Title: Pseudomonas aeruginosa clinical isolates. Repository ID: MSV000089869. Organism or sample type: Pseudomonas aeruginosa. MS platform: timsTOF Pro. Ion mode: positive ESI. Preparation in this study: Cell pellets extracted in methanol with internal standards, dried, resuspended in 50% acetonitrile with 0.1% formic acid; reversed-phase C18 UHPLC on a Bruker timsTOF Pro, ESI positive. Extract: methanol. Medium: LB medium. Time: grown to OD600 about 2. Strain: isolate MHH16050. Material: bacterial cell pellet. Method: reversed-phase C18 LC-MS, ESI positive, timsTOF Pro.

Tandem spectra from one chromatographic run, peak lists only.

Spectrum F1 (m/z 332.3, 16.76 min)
58.8		73
59.8		52
61.8		23
83.6		32
89.5		30
91.5		1000
92.1		20
99.4		70
123.2		21
141.1		34
162.0		36
169.0		39
227.8		30
232.7		24
240.0		249
241.0		57
260.9		27
272.9		31
273.9		40
323.6		46
332.2		21
332.3		560

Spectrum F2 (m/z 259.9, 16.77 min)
84.5		53
102.4		76
103.4		38
104.4		51
106.4		63
119.3		49
129.2		70
130.2		40
132.2		51
142.2		40
146.1		240
147.1		190
148.1		46
160.1		53
171.0		89
175.0		68
186.9		59
187.9		160
198.9		61
205.7		70
225.9		97
259.9		1000

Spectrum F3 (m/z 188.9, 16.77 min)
68.7		22
87.5		23
91.5		20
103.4		20
118.3		49
122.2		20
127.2		19
130.2		25
131.2		30
133.1		23
143.2		21
144.2		19
145.2		17
146.0		29
152.1		32
153.1		23
169.0		82
170.0		23
171.0		236
172.0		50
188.9		1000
189.0		23

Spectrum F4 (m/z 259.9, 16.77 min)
57.8		91
91.5		78
93.5		94
115.3		59
118.3		89
118.3		76
119.2		87
120.3		72
132.2		48
132.2		148
133.2		43
146.1		322
147.1		146
167.0		91
175.0		159
175.0		96
188.9		41
195.9		33
220.9		102
259.9		1000

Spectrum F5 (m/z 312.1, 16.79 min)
65.7		112
71.7		100
91.5		198
120.3		83
130.2		169
133.2		76
143.0		76
143.2		115
144.1		100
146.1		83
159.1		555
166.8		115
170.0		76
173.0		90
182.9		125
183.9		78
196.9		93
196.9		232
228.7		90
248.7		78
312.1		1000
312.2		122

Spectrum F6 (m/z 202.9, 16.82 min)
71.6		118
77.6		43
82.6		105
85.5		62
117.3		108
128.2		108
140.1		46
155.1		136
156.1		96
167.0		65
183.9		71
184.9		1000
185.9		251
202.9		635

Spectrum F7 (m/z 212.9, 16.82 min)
93.5		116
107.3		82
115.3		219
118.3		159
119.3		152
120.3		265
129.2		116
130.1		85
135.2		119
144.2		119
169.0		564
170.0		552
197.9		433
212.9		1000
212.9		134

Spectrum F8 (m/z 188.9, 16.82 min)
55.8		34
57.8		34
91.5		73
93.5		34
95.5		63
115.3		43
117.4		27
118.3		204
120.3		69
133.1		26
134.2		28
140.2		30
142.2		31
143.2		30
144.2		29
148.2		28
161.0		31
169.0		75
170.2		33
171.0		431
187.2		38
189.0		1000

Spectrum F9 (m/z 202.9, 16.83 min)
75.6		119
77.6		113
90.5		89
113.3		76
115.3		135
117.3		211
122.3		104
130.2		80
146.1		55
147.1		116
155.1		229
157.0		61
175.0		101
184.8		67
184.9		1000
185.8		67
185.9		159
202.9		694

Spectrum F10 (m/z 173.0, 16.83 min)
53.8		38
67.7		67
71.7		26
83.6		29
91.4		53
91.5		101
106.4		47
109.4		34
117.3		61
118.3		79
130.2		47
144.1		75
145.1		152
173.0		1000

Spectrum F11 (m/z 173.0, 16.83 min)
50.8		29
57.8		34
57.8		28
65.7		29
67.7		44
68.7		33
69.7		29
81.6		24
83.6		29
91.5		27
92.5		26
93.5		24
104.4		31
106.4		24
116.3		27
118.3		50
144.1		44
144.2		14
146.1		16
171.0		109
173.0		19
173.0		1000

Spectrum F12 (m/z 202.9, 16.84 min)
51.8		89
76.6		56
77.6		224
79.6		109
92.5		94
102.4		103
102.4		100
106.4		100
117.2		156
117.3		109
120.3		71
128.2		103
130.2		201
145.1		83
183.9		94
184.9		1000
185.9		94
187.7		50
202.9		504

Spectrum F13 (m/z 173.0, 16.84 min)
65.7		78
67.7		82
69.7		31
85.6		33
105.4		26
105.4		23
109.4		128
116.4		25
117.3		22
118.3		39
127.2		30
130.2		33
130.2		37
132.1		26
143.1		27
144.1		60
144.2		36
145.2		30
155.1		23
157.1		36
173.0		36
173.0		1000

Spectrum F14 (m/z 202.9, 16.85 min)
57.8		67
77.6		55
82.6		187
83.5		76
85.5		116
102.3		53
106.4		44
109.4		63
130.2		34
130.2		131
132.2		61
141.1		65
142.1		40
144.1		72
153.0		65
155.1		61
156.1		91
157.1		48
162.0		55
184.9		1000
185.9		168
202.9		697

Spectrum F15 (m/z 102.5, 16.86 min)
58.5		52
58.8		170
59.3		185
69.2		144
74.7		130
76.0		78
102.5		1000

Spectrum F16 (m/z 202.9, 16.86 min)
66.7		153
77.6		180
85.5		172
91.5		180
105.4		100
128.2		130
129.2		176
130.2		138
130.5		73
133.2		103
159.0		88
167.0		54
183.9		115
184.9		1000
185.9		88
202.9		583
202.9		111

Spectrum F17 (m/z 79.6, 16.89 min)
61.8		194
62.8		71
63.7		39
64.7		1000
79.6		533

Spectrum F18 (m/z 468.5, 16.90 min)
63.7		580
87.6		75
97.5		97
118.3		80
127.1		82
155.1		63
157.1		77
174.9		72
175.0		94
188.9		80
198.8		362
242.7		68
243.7		63
261.9		60
268.9		80
309.7		68
311.0		324
355.2		331
357.2		72
414.6		106
468.5		1000
468.6		227

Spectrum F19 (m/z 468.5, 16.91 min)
63.7		232
95.5		49
111.4		36
140.1		33
155.1		46
157.0		40
164.1		40
174.9		56
175.0		40
198.8		247
200.8		32
224.7		48
242.7		81
280.7		33
302.7		57
311.0		143
312.0		38
355.2		204
356.2		42
409.7		41
438.1		54
468.5		1000

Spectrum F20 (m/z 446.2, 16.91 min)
57.8		104
57.8		104
71.7		110
81.5		159
81.6		110
85.6		181
135.1		94
153.1		74
187.9		87
190.9		87
202.8		541
220.7		1000
221.7		194
222.7		97
234.9		91
240.7		107
269.9		100
335.8		91
365.3		110
376.5		81
391.2		87
423.0		104

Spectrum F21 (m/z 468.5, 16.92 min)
63.7		209
81.5		71
89.5		57
95.5		42
129.3		29
133.1		38
136.2		49
174.9		33
180.0		39
196.9		29
198.8		255
224.7		68
242.7		373
301.0		32
311.0		125
313.0		38
337.1		36
351.2		38
355.2		531
356.2		70
373.3		27
468.5		1000

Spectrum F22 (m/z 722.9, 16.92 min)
55.8		116
69.7		38
69.7		164
79.6		44
83.6		89
85.6		62
93.5		35
95.5		54
121.3		60
123.3		33
177.1		43
237.0		55
238.0		38
247.0		34
280.0		38
288.7		35
339.3		45
468.5		36
578.6		1000
579.6		372
580.6		77
617.1		35

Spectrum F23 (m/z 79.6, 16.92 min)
47.8		101
64.7		1000
77.6		47
79.6		388

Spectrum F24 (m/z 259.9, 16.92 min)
83.5		52
105.4		84
118.3		52
130.2		42
146.1		685
147.1		112
174.0		47
175.0		52
175.9		57
187.9		156
188.9		45
214.0		69
259.9		1000

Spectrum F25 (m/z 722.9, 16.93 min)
55.8		112
67.7		70
68.7		31
69.7		152
79.6		26
81.6		43
83.6		57
95.5		49
97.5		26
97.5		53
98.5		30
163.1		27
237.0		47
239.0		26
293.1		27
311.1		33
371.4		26
468.5		39
481.7		27
578.6		1000
579.6		368
580.6		100

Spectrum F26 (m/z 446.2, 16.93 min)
57.8		308
70.7		38
71.7		91
71.7		248
111.4		89
119.2		94
123.2		58
153.1		154
197.9		62
202.8		1000
203.8		43
204.8		132
220.7		678
234.9		147
240.7		118
260.9		36
261.7		84
274.9		48
444.3		50
446.3		55

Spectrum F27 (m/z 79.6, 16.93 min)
46.8		87
46.8		87
61.8		359
63.7		235
64.7		1000
79.6		873

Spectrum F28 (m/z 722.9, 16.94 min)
55.8		36
62.8		26
67.7		28
69.7		154
71.7		34
81.6		37
83.6		105
95.5		149
97.5		101
98.5		28
99.5		24
107.4		31
109.4		24
111.4		24
123.3		51
124.2		28
237.0		68
280.0		96
468.5		61
578.6		1000
579.6		346
580.6		90

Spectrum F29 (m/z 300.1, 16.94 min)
58.8		45
86.6		67
92.5		71
95.5		45
105.4		73
108.3		49
120.3		148
130.2		194
144.1		144
146.1		80
150.2		54
158.1		39
159.1		759
159.9		37
160.1		65
160.7		45
172.0		359
183.9		131
199.9		37
223.3		49
300.0		32
300.1		1000

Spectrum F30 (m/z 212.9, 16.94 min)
61.8		82
81.5		98
86.6		95
95.5		132
117.3		82
128.2		84
132.1		90
135.2		140
144.1		79
144.2		103
152.1		55
153.1		66
155.9		90
169.0		520
170.0		203
171.0		121
197.9		77
198.9		71
212.9		1000

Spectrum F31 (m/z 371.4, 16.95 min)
81.5		78
83.6		67
85.6		65
97.5		58
127.3		80
130.1		61
137.3		80
174.0		69
177.8		108
234.9		48
273.8		41
283.1		58
321.0		82
330.2		35
371.4		1000
371.5		71
371.7		41

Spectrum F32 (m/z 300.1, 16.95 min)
58.8		45
71.7		41
85.5		30
89.5		45
95.5		30
105.4		35
128.2		35
130.2		56
131.1		19
145.1		30
156.1		52
158.1		46
159.1		587
160.1		41
172.0		488
173.0		45
183.9		31
184.9		24
186.9		36
300.1		1000

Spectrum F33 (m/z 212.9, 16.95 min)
90.5		131
104.4		106
106.4		82
115.4		61
142.1		70
142.2		91
143.2		167
144.2		91
155.1		134
169.0		419
170.0		371
170.9		46
197.9		222
198.8		61
212.9		1000

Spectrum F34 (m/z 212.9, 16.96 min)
67.7		34
81.6		89
83.5		52
93.5		172
98.5		62
99.4		55
115.2		41
120.3		76
121.3		47
128.2		37
138.2		61
139.2		73
143.0		52
144.1		48
144.2		37
155.1		92
169.0		392
170.0		217
186.0		34
197.9		184
198.9		52
212.9		1000

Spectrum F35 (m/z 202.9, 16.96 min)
51.8		167
70.7		85
77.6		192
103.4		209
117.3		92
128.2		121
129.2		82
130.2		71
130.3		60
142.2		89
183.9		78
184.9		1000
185.9		188
202.9		528

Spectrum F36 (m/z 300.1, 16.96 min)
74.7		87
91.5		72
91.5		61
92.5		103
95.5		70
111.4		76
120.3		92
121.3		63
127.2		98
130.2		124
145.1		81
146.1		65
158.0		170
159.1		825
172.0		543
173.0		133
174.9		79
184.9		100
189.9		111
236.0		68
300.0		74
300.1		1000

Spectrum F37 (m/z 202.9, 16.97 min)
69.7		51
77.6		55
78.6		85
90.6		74
101.4		72
105.4		43
130.2		34
130.2		113
135.1		64
141.1		66
143.1		53
145.1		70
155.1		66
175.0		28
183.9		36
184.9		1000
188.9		42
202.9		657

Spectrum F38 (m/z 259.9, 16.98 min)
65.7		61
78.6		63
89.6		57
93.5		85
104.4		54
105.4		52
128.2		69
130.2		119
137.1		59
143.2		52
144.2		65
146.1		472
147.1		270
147.1		61
148.1		46
160.1		59
174.0		87
175.0		200
185.9		52
223.9		76
224.4		63
259.9		1000

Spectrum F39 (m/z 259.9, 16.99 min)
93.5		129
104.4		135
107.4		106
118.3		142
130.2		129
146.1		929
147.1		384
148.1		52
160.1		174
174.0		94
175.0		384
176.0		110
201.8		84
216.9		77
259.9		1000

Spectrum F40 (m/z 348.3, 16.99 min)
57.8		97
71.7		33
77.6		31
79.6		56
85.6		38
91.5		51
93.5		64
95.5		45
103.4		165
107.4		58
120.3		1000
120.4		30
121.3		51
132.2		52
149.1		46
153.1		34
155.1		43
166.0		479
176.9		47
183.0		38
212.8		34
274.9		45

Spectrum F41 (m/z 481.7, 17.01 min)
55.8		66
57.8		69
62.8		292
69.7		108
83.6		125
86.6		99
91.5		68
95.5		89
135.2		108
155.0		127
157.0		97
158.1		68
167.1		89
172.9		92
183.9		113
215.8		85
242.8		82
305.0		73
339.3		1000
340.3		212
419.9		66
481.7		75

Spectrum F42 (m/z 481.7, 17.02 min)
45.9		84
55.8		200
56.8		44
57.8		59
62.8		419
69.7		204
71.7		47
81.6		58
83.6		123
93.5		60
95.5		77
99.4		84
109.4		51
142.1		97
155.0		206
172.9		83
215.8		166
265.0		74
308.2		110
309.2		85
339.3		1000
340.3		205

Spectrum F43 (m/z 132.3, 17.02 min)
68.7		107
69.7		41
70.7		84
86.6		1000
87.6		143

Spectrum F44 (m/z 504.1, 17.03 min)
57.8		145
69.7		110
84.6		64
112.4		90
121.2		147
127.2		167
130.2		92
132.1		61
146.1		72
153.1		72
155.0		77
164.0		164
194.8		217
204.9		83
210.9		77
241.8		94
355.3		72
442.2		127
460.4		1000
461.4		373
462.4		94
504.1		151

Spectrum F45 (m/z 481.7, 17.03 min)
55.8		75
62.8		455
67.7		31
69.7		84
81.6		85
83.6		68
95.5		51
99.4		92
111.4		26
124.2		50
142.1		70
155.0		132
172.9		32
197.9		32
197.9		27
215.8		95
265.0		54
308.2		163
309.2		31
339.3		1000
340.3		208
463.5		27

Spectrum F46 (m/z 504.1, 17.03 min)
55.8		135
57.8		60
83.6		43
97.5		36
115.3		46
121.2		146
146.1		163
164.0		46
237.8		57
339.3		203
349.1		43
366.3		32
371.4		21
379.6		36
422.8		31
442.2		102
443.2		34
460.4		1000
460.6		29
461.4		247
463.6		29
504.1		198

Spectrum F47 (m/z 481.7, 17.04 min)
45.9		25
55.8		41
57.8		38
57.8		30
62.8		339
69.7		120
81.6		23
83.6		107
95.5		79
97.5		41
99.4		77
137.3		36
142.1		39
155.0		139
172.9		81
197.9		72
215.8		117
265.0		43
308.2		106
339.3		1000
340.3		203
419.9		23

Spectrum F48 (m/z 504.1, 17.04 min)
55.8		40
57.8		28
69.7		34
70.7		23
83.5		22
83.6		32
97.5		32
121.3		23
146.1		73
164.0		32
176.9		22
194.8		77
272.7		28
298.8		20
339.3		35
361.4		22
363.4		20
442.2		141
460.4		1000
461.4		243
485.8		24
504.1		82

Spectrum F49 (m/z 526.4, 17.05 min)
63.7		117
121.3		127
125.1		237
125.2		55
136.2		110
148.1		107
150.5		71
167.9		257
183.9		101
185.8		71
216.8		127
253.7		52
371.4		68
464.4		520
465.4		52
466.5		58
483.7		75
526.4		1000
526.6		91

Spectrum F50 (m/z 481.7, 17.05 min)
55.8		110
62.8		433
63.8		33
69.7		93
81.6		68
83.6		93
95.5		50
99.4		57
107.4		41
109.4		37
124.2		72
142.1		84
155.0		183
172.9		87
197.9		67
215.8		232
265.0		42
308.2		96
309.2		41
339.3		1000
340.3		239
341.3		38

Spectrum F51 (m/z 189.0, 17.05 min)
63.7		85
65.7		115
77.6		143
91.5		170
92.5		60
93.5		64
102.4		49
103.4		42
116.3		74
118.3		97
119.3		51
128.2		101
131.2		65
143.2		180
145.1		60
145.2		87
161.0		60
161.1		42
169.0		217
171.0		247
172.0		81
188.9		1000

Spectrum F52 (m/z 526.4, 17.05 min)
101.5		59
119.3		61
120.3		57
125.1		311
132.2		55
135.1		96
143.0		66
145.1		61
167.9		341
175.0		57
212.9		48
252.7		74
254.6		57
264.0		77
351.2		55
399.7		79
464.4		416
465.4		101
465.9		48
483.7		50
526.4		1000
526.6		81

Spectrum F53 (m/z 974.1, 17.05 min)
69.7		268
70.7		182
81.6		236
85.6		100
107.4		175
119.3		121
167.9		161
248.0		129
301.8		107
339.3		1000
340.3		179
417.5		114
419.9		175
419.9		114
420.9		107
463.5		164
463.5		121
464.5		154
481.7		914
482.8		254
505.1		118
526.4		171

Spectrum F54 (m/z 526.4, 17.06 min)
65.0		78
71.7		121
87.6		134
89.6		96
125.1		876
133.2		109
167.9		307
182.9		96
188.0		96
195.9		140
204.9		87
216.8		102
262.9		68
314.2		90
371.4		96
425.9		96
464.4		767
465.4		84
491.9		99
491.9		87
524.6		71
526.4		1000

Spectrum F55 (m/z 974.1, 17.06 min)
57.8		88
62.8		201
71.7		65
81.6		108
83.6		63
142.1		85
159.0		67
181.0		61
187.9		59
309.2		61
339.3		491
339.3		83
340.3		108
419.9		70
463.5		338
464.4		97
464.5		209
481.7		1000
482.8		146
483.8		83
526.4		97
715.0		70

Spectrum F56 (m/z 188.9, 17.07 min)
65.7		69
89.5		35
91.5		64
93.5		34
103.4		50
106.4		61
115.4		34
116.3		73
117.3		28
118.3		150
131.2		27
132.1		59
133.2		26
133.2		34
142.2		42
143.2		67
144.2		48
168.0		29
169.0		36
171.0		383
172.0		64
188.9		1000

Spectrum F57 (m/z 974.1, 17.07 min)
62.8		298
69.7		171
81.6		53
83.6		146
84.6		60
97.5		53
101.5		53
125.1		54
155.0		56
216.8		56
308.2		151
339.3		486
340.3		125
419.9		101
452.2		73
463.5		391
464.5		101
481.7		1000
482.8		267
483.8		137
749.2		60
775.2		68

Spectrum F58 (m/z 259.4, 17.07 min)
69.7		112
88.5		120
92.5		105
93.5		250
103.3		170
104.4		117
105.4		172
118.3		82
119.2		1000
128.2		93
137.1		962
146.1		420
147.1		82
155.0		102
174.0		102
175.0		947
176.0		170
176.9		175
185.9		90
186.9		112
187.9		130
197.9		95

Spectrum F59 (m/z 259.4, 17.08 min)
51.8		122
57.7		176
59.8		176
67.7		176
69.7		166
77.6		301
91.5		253
105.4		274
116.3		220
117.3		318
119.2		852
119.3		125
128.2		257
133.2		139
137.1		1000
146.1		469
147.1		328
154.9		324
161.9		122
175.0		875
176.0		365
187.9		281

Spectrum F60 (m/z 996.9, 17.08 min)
121.2		146
125.1		91
162.9		60
163.1		55
167.9		60
194.8		84
232.7		69
240.6		46
270.6		79
339.3		112
371.4		46
460.4		263
461.4		48
464.4		89
504.1		1000
505.1		434
505.1		59
594.5		55
614.1		59
795.1		64
874.4		48
877.0		62
